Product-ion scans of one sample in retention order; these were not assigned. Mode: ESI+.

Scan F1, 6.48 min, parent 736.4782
81.069 -- 89
158.030 -- 111
177.055 -- 125
184.012 -- 79
184.074 -- 999
185.075 -- 103
196.068 -- 90
230.054 -- 95
303.116 -- 173
315.189 -- 90
320.254 -- 135
322.273 -- 147
328.665 -- 120
341.307 -- 85
345.156 -- 82
394.239 -- 78
434.174 -- 82
437.195 -- 920
438.194 -- 358
440.184 -- 78
451.221 -- 98
521.107 -- 101
538.941 -- 97
544.335 -- 92
549.491 -- 108
570.854 -- 84
601.450 -- 90
620.262 -- 92

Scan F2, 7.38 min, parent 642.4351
89.057 -- 67
133.085 -- 53
135.114 -- 73
167.982 -- 61
169.076 -- 61
202.110 -- 66
221.135 -- 79
239.102 -- 56
253.270 -- 62
261.224 -- 56
265.130 -- 65
301.097 -- 89
301.141 -- 428
302.146 -- 134
344.270 -- 81
350.092 -- 72
364.283 -- 999
365.288 -- 219
366.286 -- 126
394.713 -- 59
405.312 -- 61
459.275 -- 100
465.232 -- 130
477.798 -- 79
495.264 -- 66
526.289 -- 78
558.299 -- 62
639.401 -- 119

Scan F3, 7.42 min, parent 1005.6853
104.108 -- 52
184.073 -- 196
198.049 -- 50
226.124 -- 71
320.225 -- 48
322.178 -- 64
342.321 -- 50
477.342 -- 55
482.336 -- 48
487.269 -- 52
507.448 -- 56
514.218 -- 56
522.446 -- 67
524.372 -- 999
524.488 -- 54
525.376 -- 257
527.282 -- 105
528.305 -- 51
546.358 -- 157
697.521 -- 60
753.626 -- 55
785.164 -- 50
824.222 -- 67
885.440 -- 56
933.448 -- 63
954.432 -- 82
959.930 -- 53
1003.589 -- 64

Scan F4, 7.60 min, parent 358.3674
88.071 -- 153
89.090 -- 141
98.986 -- 38
101.063 -- 83
102.039 -- 45
102.089 -- 136
106.088 -- 88
168.137 -- 120
184.069 -- 173
210.965 -- 105
243.288 -- 83
264.269 -- 131
273.093 -- 56
294.323 -- 61
296.308 -- 61
296.335 -- 70
300.298 -- 76
306.290 -- 90
312.338 -- 189
314.344 -- 85
325.325 -- 81
340.358 -- 176
341.366 -- 73
356.421 -- 111
358.368 -- 999

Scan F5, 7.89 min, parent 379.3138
95.085 -- 64
107.059 -- 72
107.082 -- 70
111.037 -- 78
118.916 -- 75
120.059 -- 106
124.076 -- 70
137.102 -- 92
153.025 -- 65
164.979 -- 55
171.115 -- 64
174.063 -- 79
182.084 -- 215
184.083 -- 69
189.139 -- 69
192.961 -- 57
195.091 -- 102
221.172 -- 83
228.167 -- 70
238.221 -- 57
248.171 -- 54
292.292 -- 59
307.227 -- 57
309.797 -- 89
333.331 -- 69
344.809 -- 75
363.345 -- 67
379.313 -- 999

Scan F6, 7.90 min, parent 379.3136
87.098 -- 85
104.963 -- 66
105.075 -- 79
117.067 -- 80
119.085 -- 69
124.998 -- 69
154.944 -- 73
171.112 -- 73
182.082 -- 161
195.087 -- 90
195.112 -- 81
196.100 -- 80
197.104 -- 74
209.107 -- 45
222.145 -- 35
243.136 -- 84
261.887 -- 31
263.882 -- 29
264.278 -- 79
265.166 -- 55
279.178 -- 55
323.983 -- 47
332.334 -- 28
343.220 -- 38
365.326 -- 47
379.314 -- 999

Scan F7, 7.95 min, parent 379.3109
125.001 -- 41
157.097 -- 46
162.089 -- 53
162.193 -- 32
162.948 -- 34
164.115 -- 57
182.085 -- 307
183.089 -- 34
184.078 -- 50
192.177 -- 39
195.094 -- 46
196.102 -- 56
209.103 -- 36
221.154 -- 52
234.094 -- 38
237.142 -- 45
252.218 -- 32
264.272 -- 56
269.077 -- 29
275.236 -- 39
280.138 -- 40
296.220 -- 48
343.219 -- 31
349.141 -- 46
354.982 -- 32
357.853 -- 43
362.350 -- 30
379.312 -- 999

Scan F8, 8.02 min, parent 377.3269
65.899 -- 451
81.065 -- 333
102.063 -- 466
104.980 -- 348
125.001 -- 437
146.053 -- 326
175.143 -- 296
182.084 -- 999
183.088 -- 311
184.071 -- 747
184.099 -- 355
191.143 -- 392
195.093 -- 400
196.105 -- 518
210.963 -- 340
232.079 -- 429
243.103 -- 444
253.149 -- 437
254.148 -- 503
266.115 -- 326
267.079 -- 392
273.268 -- 274
319.188 -- 400
320.294 -- 377
359.337 -- 274
359.363 -- 311
373.234 -- 355
377.327 -- 303

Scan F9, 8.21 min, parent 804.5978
45.063 -- 87
89.060 -- 111
104.102 -- 81
133.090 -- 92
136.117 -- 109
140.064 -- 96
146.981 -- 273
162.809 -- 104
177.112 -- 168
181.977 -- 85
184.073 -- 999
207.106 -- 86
293.251 -- 97
361.276 -- 111
415.230 -- 87
524.371 -- 85
546.876 -- 93
547.346 -- 87
576.468 -- 87
603.301 -- 85
621.490 -- 149
622.493 -- 130
626.591 -- 85
661.611 -- 120
690.490 -- 82
725.481 -- 83
749.509 -- 122
750.511 -- 119

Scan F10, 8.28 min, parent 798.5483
97.096 -- 65
102.055 -- 64
102.089 -- 69
146.976 -- 70
175.137 -- 78
184.073 -- 999
185.077 -- 109
185.122 -- 67
200.170 -- 66
202.053 -- 76
214.150 -- 67
366.138 -- 69
467.255 -- 66
580.411 -- 66
588.557 -- 67
589.553 -- 84
603.539 -- 71
603.602 -- 85
613.479 -- 158
614.493 -- 77
653.392 -- 67
654.553 -- 81
656.568 -- 85
737.470 -- 73
739.476 -- 93
782.647 -- 73
794.443 -- 72
796.606 -- 72

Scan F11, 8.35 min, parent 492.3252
89.064 -- 113
133.081 -- 129
170.008 -- 118
179.092 -- 102
195.123 -- 90
210.083 -- 88
218.119 -- 82
238.147 -- 84
251.049 -- 477
252.051 -- 221
262.209 -- 142
283.171 -- 84
294.327 -- 91
307.109 -- 721
308.113 -- 133
313.284 -- 99
322.352 -- 126
325.110 -- 95
326.298 -- 82
330.195 -- 120
363.170 -- 999
364.176 -- 294
365.177 -- 154
381.182 -- 106
396.251 -- 95
419.230 -- 289
420.225 -- 109
489.382 -- 95

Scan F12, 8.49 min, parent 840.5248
86.094 -- 124
89.060 -- 102
170.933 -- 115
184.074 -- 999
186.078 -- 103
199.145 -- 122
205.128 -- 105
230.135 -- 113
242.279 -- 98
264.241 -- 115
279.294 -- 100
416.313 -- 100
544.359 -- 127
577.512 -- 237
579.528 -- 144
599.493 -- 97
609.497 -- 98
654.468 -- 135
658.581 -- 100
726.573 -- 97
779.470 -- 103
782.577 -- 266
783.503 -- 144
783.566 -- 305
818.577 -- 130
837.608 -- 124
838.536 -- 105
838.584 -- 103

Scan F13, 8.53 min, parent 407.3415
124.998 -- 61
130.083 -- 44
135.114 -- 53
163.151 -- 49
164.094 -- 59
169.074 -- 48
182.028 -- 45
182.083 -- 153
183.086 -- 104
184.069 -- 192
185.076 -- 93
195.097 -- 50
196.091 -- 123
197.153 -- 59
202.110 -- 46
223.127 -- 50
264.266 -- 117
265.269 -- 45
266.173 -- 51
313.200 -- 49
335.125 -- 63
348.888 -- 59
351.951 -- 47
353.377 -- 47
392.245 -- 68
392.386 -- 58
404.236 -- 76
407.343 -- 999

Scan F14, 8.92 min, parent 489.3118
89.058 -- 133
109.099 -- 101
125.067 -- 79
136.999 -- 101
151.015 -- 143
171.835 -- 133
178.056 -- 123
184.074 -- 93
199.047 -- 115
201.051 -- 87
210.184 -- 105
212.055 -- 101
251.051 -- 107
268.119 -- 117
282.138 -- 127
305.258 -- 117
329.281 -- 107
346.690 -- 105
360.324 -- 135
363.176 -- 97
369.341 -- 81
416.676 -- 117
416.842 -- 97
432.225 -- 141
486.966 -- 109
487.386 -- 125
487.432 -- 85
489.311 -- 999

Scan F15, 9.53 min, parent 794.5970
76.926 -- 44
81.070 -- 47
83.084 -- 44
109.101 -- 44
109.145 -- 45
146.982 -- 110
173.136 -- 44
184.073 -- 999
185.078 -- 137
186.084 -- 83
339.287 -- 47
542.494 -- 49
605.551 -- 161
606.550 -- 74
651.539 -- 149
652.543 -- 96
653.549 -- 101
654.569 -- 45
655.555 -- 95
666.487 -- 47
667.502 -- 61
725.548 -- 86
725.609 -- 48
736.529 -- 47
749.502 -- 62
782.543 -- 55
783.559 -- 48
794.594 -- 58

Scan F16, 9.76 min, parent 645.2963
89.055 -- 68
124.082 -- 55
135.117 -- 63
147.114 -- 47
176.059 -- 53
180.094 -- 52
257.109 -- 51
260.163 -- 54
264.082 -- 62
264.273 -- 48
265.246 -- 64
277.218 -- 56
282.288 -- 49
300.256 -- 67
317.053 -- 74
335.231 -- 65
340.304 -- 47
351.064 -- 47
462.348 -- 45
478.167 -- 46
479.363 -- 51
490.821 -- 54
582.621 -- 49
604.501 -- 54
643.292 -- 999
643.390 -- 71
645.287 -- 130
645.299 -- 57

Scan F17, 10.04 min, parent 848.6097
86.104 -- 108
87.051 -- 128
103.038 -- 137
146.982 -- 142
184.073 -- 999
185.074 -- 189
251.259 -- 115
264.270 -- 121
268.266 -- 203
280.265 -- 108
341.256 -- 130
387.313 -- 142
488.489 -- 108
506.492 -- 382
507.499 -- 144
508.497 -- 139
599.527 -- 151
661.611 -- 133
663.611 -- 166
721.472 -- 126
723.481 -- 189
780.552 -- 531
781.558 -- 128
781.623 -- 119
782.569 -- 243
783.574 -- 164
830.585 -- 137
832.530 -- 108

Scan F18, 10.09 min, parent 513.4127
86.093 -- 99
93.068 -- 152
95.087 -- 158
101.065 -- 115
129.022 -- 156
133.084 -- 103
143.094 -- 99
143.120 -- 101
167.146 -- 108
186.159 -- 168
209.088 -- 138
216.127 -- 103
222.151 -- 126
227.174 -- 94
242.068 -- 133
256.271 -- 140
283.282 -- 147
294.300 -- 96
295.286 -- 103
321.183 -- 103
408.793 -- 126
410.370 -- 124
472.334 -- 133
474.263 -- 96
489.800 -- 113
496.496 -- 145
511.418 -- 129
513.411 -- 999

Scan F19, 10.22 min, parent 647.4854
177.132 -- 109
181.088 -- 133
184.072 -- 231
184.094 -- 111
187.078 -- 130
199.084 -- 103
215.176 -- 128
226.220 -- 139
227.091 -- 120
262.251 -- 141
282.269 -- 109
294.127 -- 137
311.300 -- 107
325.272 -- 133
335.253 -- 116
353.279 -- 105
367.251 -- 105
370.240 -- 107
441.905 -- 126
546.458 -- 111
583.731 -- 105
608.212 -- 172
645.183 -- 116
645.324 -- 103
645.461 -- 147
645.521 -- 126
645.573 -- 105
647.484 -- 999

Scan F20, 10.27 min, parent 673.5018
79.048 -- 99
87.038 -- 90
109.103 -- 134
117.091 -- 114
141.158 -- 102
155.106 -- 104
165.158 -- 105
273.205 -- 115
279.231 -- 107
309.157 -- 104
311.300 -- 94
325.272 -- 122
335.220 -- 205
365.322 -- 92
383.316 -- 92
391.246 -- 149
483.098 -- 94
521.480 -- 107
525.277 -- 99
527.348 -- 97
533.486 -- 95
535.077 -- 100
535.482 -- 99
561.414 -- 92
637.586 -- 120
640.747 -- 112
671.482 -- 199
673.501 -- 999

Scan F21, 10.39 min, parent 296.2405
93.069 -- 143
94.067 -- 119
99.012 -- 143
100.021 -- 97
107.080 -- 93
113.029 -- 141
135.054 -- 106
142.071 -- 143
145.071 -- 113
152.084 -- 78
162.043 -- 67
170.073 -- 85
173.073 -- 143
173.093 -- 154
189.111 -- 111
213.117 -- 87
214.104 -- 128
214.125 -- 104
227.121 -- 72
237.120 -- 80
240.105 -- 139
251.127 -- 93
254.131 -- 56
274.274 -- 82
296.240 -- 999

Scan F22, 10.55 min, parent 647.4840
89.060 -- 108
105.069 -- 83
109.097 -- 95
111.064 -- 83
132.102 -- 67
244.216 -- 79
272.170 -- 71
292.301 -- 80
314.281 -- 67
314.309 -- 70
335.217 -- 158
337.166 -- 79
337.235 -- 74
376.855 -- 71
377.693 -- 69
490.411 -- 73
508.393 -- 76
519.356 -- 114
543.120 -- 69
584.527 -- 79
587.530 -- 67
592.515 -- 71
613.349 -- 108
644.501 -- 93
644.604 -- 84
645.467 -- 74
645.555 -- 67
647.484 -- 999

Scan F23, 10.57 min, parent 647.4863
93.072 -- 102
123.079 -- 71
148.088 -- 68
253.210 -- 71
262.254 -- 107
265.253 -- 68
268.266 -- 68
280.262 -- 82
301.312 -- 67
313.280 -- 75
333.198 -- 74
335.220 -- 81
337.222 -- 68
337.245 -- 94
411.285 -- 75
501.537 -- 69
508.408 -- 69
591.542 -- 78
604.477 -- 68
623.251 -- 68
632.716 -- 76
633.496 -- 76
644.451 -- 120
644.518 -- 74
644.616 -- 74
645.564 -- 77
645.610 -- 127
647.485 -- 999

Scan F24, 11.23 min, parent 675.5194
81.071 -- 151
87.039 -- 181
97.104 -- 181
124.085 -- 118
177.124 -- 107
219.119 -- 130
225.229 -- 114
227.142 -- 151
313.275 -- 146
332.290 -- 135
335.213 -- 142
360.268 -- 125
372.363 -- 114
451.239 -- 139
501.462 -- 114
561.349 -- 139
577.166 -- 109
584.375 -- 128
606.476 -- 112
616.567 -- 190
645.526 -- 128
657.363 -- 114
672.478 -- 295
672.526 -- 121
673.361 -- 116
673.433 -- 195
673.498 -- 256
675.519 -- 999

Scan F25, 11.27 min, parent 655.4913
83.051 -- 81
97.098 -- 74
101.058 -- 86
117.055 -- 78
143.066 -- 66
174.184 -- 69
175.016 -- 81
189.963 -- 79
218.208 -- 83
260.207 -- 87
301.212 -- 68
310.306 -- 81
311.318 -- 79
317.203 -- 63
330.947 -- 62
337.258 -- 73
339.288 -- 123
341.299 -- 95
373.245 -- 124
414.234 -- 70
496.263 -- 62
539.292 -- 67
542.367 -- 78
550.764 -- 58
589.475 -- 107
589.539 -- 70
653.474 -- 79
655.489 -- 999

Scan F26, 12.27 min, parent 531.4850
90.973 -- 122
103.036 -- 175
110.944 -- 133
120.083 -- 170
132.983 -- 151
176.063 -- 178
183.118 -- 173
195.007 -- 130
210.138 -- 215
217.952 -- 159
220.176 -- 178
239.133 -- 183
262.956 -- 159
295.188 -- 191
301.215 -- 120
326.988 -- 130
355.200 -- 151
392.072 -- 165
397.003 -- 114
449.421 -- 120
477.899 -- 173
487.244 -- 170
488.416 -- 112
500.412 -- 117
528.524 -- 138
528.555 -- 170
529.539 -- 191
531.488 -- 999

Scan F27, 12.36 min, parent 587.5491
55.895 -- 115
105.035 -- 96
121.100 -- 161
125.090 -- 109
177.087 -- 126
206.143 -- 100
278.063 -- 113
311.311 -- 98
312.259 -- 87
323.962 -- 87
327.204 -- 122
344.345 -- 115
392.147 -- 91
418.351 -- 85
431.240 -- 94
443.298 -- 87
456.758 -- 89
501.111 -- 170
506.036 -- 109
545.353 -- 113
567.474 -- 111
569.327 -- 91
584.505 -- 98
584.620 -- 222
585.361 -- 122
585.539 -- 115
585.607 -- 183
587.552 -- 999

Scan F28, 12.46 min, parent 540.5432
162.996 -- 73
184.204 -- 105
191.019 -- 107
200.947 -- 87
210.781 -- 99
238.251 -- 82
242.288 -- 99
251.202 -- 87
256.268 -- 91
257.262 -- 78
264.268 -- 999
264.732 -- 74
265.271 -- 301
266.278 -- 95
281.294 -- 95
282.277 -- 577
283.282 -- 165
310.301 -- 84
311.296 -- 128
443.414 -- 87
472.508 -- 100
478.537 -- 82
490.482 -- 92
495.443 -- 94
497.290 -- 73
499.272 -- 102
537.511 -- 78
540.549 -- 495

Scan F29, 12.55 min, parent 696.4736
87.044 -- 121
88.045 -- 84
136.075 -- 94
151.149 -- 104
233.179 -- 86
256.230 -- 89
311.293 -- 84
311.317 -- 83
312.304 -- 110
312.339 -- 112
313.218 -- 112
313.313 -- 89
371.358 -- 96
383.355 -- 96
387.261 -- 89
400.878 -- 91
482.695 -- 91
492.228 -- 97
497.020 -- 94
530.813 -- 107
560.500 -- 999
561.504 -- 503
562.504 -- 126
676.562 -- 86
677.555 -- 94
693.491 -- 120
693.615 -- 118
694.631 -- 91

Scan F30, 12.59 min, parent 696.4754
121.100 -- 92
156.136 -- 84
189.070 -- 110
227.232 -- 75
250.164 -- 117
255.204 -- 107
296.309 -- 91
311.288 -- 95
315.286 -- 80
323.174 -- 83
385.339 -- 89
423.411 -- 97
431.838 -- 78
511.257 -- 94
514.470 -- 86
560.392 -- 86
560.502 -- 999
560.564 -- 127
561.506 -- 539
562.511 -- 176
630.488 -- 78
630.614 -- 89
633.516 -- 110
634.547 -- 115
639.487 -- 147
693.621 -- 84
694.381 -- 78
694.634 -- 264

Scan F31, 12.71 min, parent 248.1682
65.973 -- 151
78.088 -- 99
83.060 -- 162
102.029 -- 123
104.006 -- 103
106.062 -- 118
107.074 -- 123
123.832 -- 92
124.086 -- 999
125.094 -- 125
146.065 -- 85
146.082 -- 110
148.086 -- 92
149.077 -- 131
150.103 -- 90
158.065 -- 118
161.096 -- 96
162.099 -- 77
163.102 -- 116
166.912 -- 66
168.178 -- 127
171.078 -- 90
189.115 -- 274
200.094 -- 61
210.115 -- 129
232.127 -- 120
234.130 -- 81

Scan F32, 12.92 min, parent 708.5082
94.124 -- 83
142.087 -- 62
184.071 -- 124
185.079 -- 58
200.954 -- 69
256.968 -- 63
322.334 -- 67
383.127 -- 58
414.078 -- 58
495.267 -- 453
496.267 -- 139
496.327 -- 68
497.275 -- 77
521.578 -- 67
528.277 -- 67
551.328 -- 600
552.330 -- 216
553.330 -- 58
554.346 -- 112
606.520 -- 63
607.388 -- 999
608.393 -- 402
608.582 -- 58
609.396 -- 72
621.419 -- 58
663.452 -- 594
664.455 -- 428
665.460 -- 142

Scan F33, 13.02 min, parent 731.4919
87.046 -- 75
97.099 -- 74
117.089 -- 86
145.102 -- 77
153.094 -- 77
184.074 -- 581
189.120 -- 64
203.127 -- 82
204.135 -- 70
217.167 -- 70
251.235 -- 73
291.220 -- 82
293.157 -- 73
337.278 -- 117
339.292 -- 118
475.340 -- 70
496.349 -- 70
591.527 -- 120
607.388 -- 129
617.510 -- 94
660.590 -- 72
670.523 -- 74
671.646 -- 68
686.442 -- 999
687.444 -- 850
688.451 -- 323
702.000 -- 67
729.651 -- 112

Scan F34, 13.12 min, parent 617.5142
87.048 -- 224
111.081 -- 117
147.009 -- 145
248.253 -- 106
250.120 -- 130
250.976 -- 110
252.300 -- 95
253.106 -- 130
278.982 -- 119
283.288 -- 110
293.309 -- 112
353.273 -- 112
354.986 -- 112
365.923 -- 110
390.373 -- 145
398.101 -- 140
407.372 -- 97
409.377 -- 149
417.420 -- 101
439.426 -- 97
487.358 -- 136
488.543 -- 132
509.322 -- 136
608.521 -- 97
615.585 -- 999
615.729 -- 136
615.894 -- 112
617.512 -- 574

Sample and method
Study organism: Homo sapiens
MS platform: maXis
Preparation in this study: Sputum-derived communities cultured in tubes, sectioned by depth, extracted with solvent; LC-MS/MS on a Bruker maXis.
Sample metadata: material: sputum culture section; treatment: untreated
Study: 3D WinCF Tubes
Repository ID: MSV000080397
